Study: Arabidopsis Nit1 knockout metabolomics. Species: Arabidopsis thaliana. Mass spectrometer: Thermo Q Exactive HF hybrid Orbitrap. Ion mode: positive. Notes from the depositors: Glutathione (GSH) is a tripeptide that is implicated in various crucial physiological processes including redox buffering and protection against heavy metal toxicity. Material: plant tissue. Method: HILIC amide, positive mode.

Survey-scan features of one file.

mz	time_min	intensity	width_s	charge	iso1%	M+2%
193.086	3.58	1.3e6	11	-	-	-
156.113	3.64	9.7e6	6	-	-	-
200.092	3.64	3.5e6	8	1	10	-
420.223	3.64	3.0e6	10	-	-	-
291.182	3.64	2.5e6	3	1	17	-
92.037	3.64	1.4e6	10	-	-	-
174.076	3.66	3.9e6	8	1	8	-
154.050	3.66	2.6e6	15	-	-	-
333.118	3.68	5.3e6	10	-	-	-
227.164	3.68	4.0e6	18	1	15	-
139.039	3.68	2.8e6	10	-	-	-
212.103	3.68	2.6e6	10	-	-	-
134.081	3.68	2.1e6	4	-	-	-
362.181	3.68	1.7e6	7	1	16	-
170.058	3.68	1.5e6	9	-	-	-
427.173	3.68	1.3e6	9	-	-	-
318.301	3.71	2.2e6	3	1	24	-
378.176	3.74	1.1e7	9	1	18	3
160.061	3.74	4.5e6	8	1	8	-
133.065	3.74	4.3e6	6	1	9	-
282.098	3.74	3.7e6	12	1	15	-
176.092	3.74	3.2e6	6	1	7	-
369.118	3.74	3.2e6	14	-	-	-
369.191	3.74	2.8e6	7	1	22	-
114.055	3.74	2.7e6	11	-	-	-
199.097	3.74	2.6e6	12	1	10	-
85.065	3.74	2.5e6	3	-	-	-
120.045	3.74	2.3e6	5	1	7	-
139.915	3.74	2.0e6	15	-	-	-
97.029	3.74	1.7e6	14	-	-	-
158.081	3.74	1.6e6	4	-	-	-
348.166	3.74	1.4e6	7	1	16	-
320.134	3.81	4.4e6	8	-	-	-
280.046	3.81	1.5e6	5	-	-	-
298.056	3.81	3.6e6	5	1	13	-
141.055	3.81	2.5e6	9	-	-	-
196.064	3.81	1.6e6	2	-	-	-
118.065	3.82	2.7e6	2	-	-	-
120.045	3.82	2.1e6	6	-	-	-
192.066	3.82	1.3e6	11	1	11	-
558.282	3.83	2.9e6	4	1	32	7
147.065	3.84	2.8e6	20	-	-	-
254.103	3.85	1.6e6	3	-	-	-
381.095	3.86	4.5e6	3	-	-	-
365.121	3.86	1.4e6	2	-	-	-
103.054	3.87	7.2e6	2	1	8	-
226.129	3.87	3.7e6	2	-	-	-
184.061	3.87	3.6e6	5	1	8	-
85.029	3.87	1.9e6	4	-	-	-
267.100	3.87	1.7e6	1	-	-	-
228.123	3.87	1.5e6	3	-	-	-
84.045	3.87	1.5e6	34	-	-	-
258.061	3.87	1.4e6	2	-	-	-
115.076	3.87	1.4e6	6	-	-	-
431.239	3.87	1.3e6	7	1	22	-
145.050	3.87	1.3e6	3	-	-	-
129.055	3.87	1.3e6	25	-	-	-
181.086	3.87	1.2e6	12	-	-	-
246.170	3.87	8.9e6	2	-	-	-
184.010	3.87	8.8e6	2	-	-	-
213.149	3.87	8.4e6	2	-	-	-
194.048	3.87	6.9e6	2	-	-	-
231.159	3.87	5.7e6	1	-	-	-
85.065	3.87	4.7e6	5	1	7	-
138.019	3.87	4.6e6	1	-	-	-
571.473	3.87	4.0e6	1	-	-	-
240.087	3.87	4.0e6	2	-	-	-
118.065	3.87	3.9e6	6	-	-	-
180.087	3.87	3.9e6	2	1	6	-
185.117	3.87	3.7e6	2	-	-	-
193.123	3.87	3.7e6	2	-	-	-
135.117	3.87	3.5e6	2	-	-	-
162.059	3.87	3.2e6	2	1	20	-
264.127	3.87	3.2e6	2	1	21	-
760.513	3.87	3.2e6	1	1	41	-
573.489	3.87	3.1e6	2	-	-	-
227.128	3.87	2.8e6	2	-	-	-
123.117	3.87	2.8e6	5	1	12	-
263.095	3.87	2.8e6	2	-	-	-
277.111	3.87	2.3e6	2	-	-	-
549.488	3.87	2.1e6	2	-	-	-
151.112	3.87	2.1e6	2	-	-	-
342.176	3.87	2.0e6	3	1	24	-
358.150	3.87	2.0e6	6	1	19	-
579.535	3.87	1.9e6	2	1	37	-
174.113	3.87	1.9e6	7	-	-	-
195.138	3.87	1.9e6	2	-	-	-
209.118	3.87	1.9e6	2	1	12	-
230.103	3.87	1.9e6	7	-	-	-
109.101	3.87	1.8e6	2	-	-	-
155.070	3.87	1.8e6	2	-	-	-
311.116	3.87	1.8e6	2	-	-	-
249.080	3.87	1.7e6	1	-	-	-
153.128	3.87	1.6e6	2	-	-	-
133.101	3.87	1.6e6	2	-	-	-
98.060	3.87	1.5e6	2	-	-	-
130.065	3.87	1.5e6	2	-	-	-
236.113	3.87	1.4e6	6	-	-	-
300.110	3.87	1.4e6	2	-	-	-
103.075	3.87	1.3e6	5	-	-	-
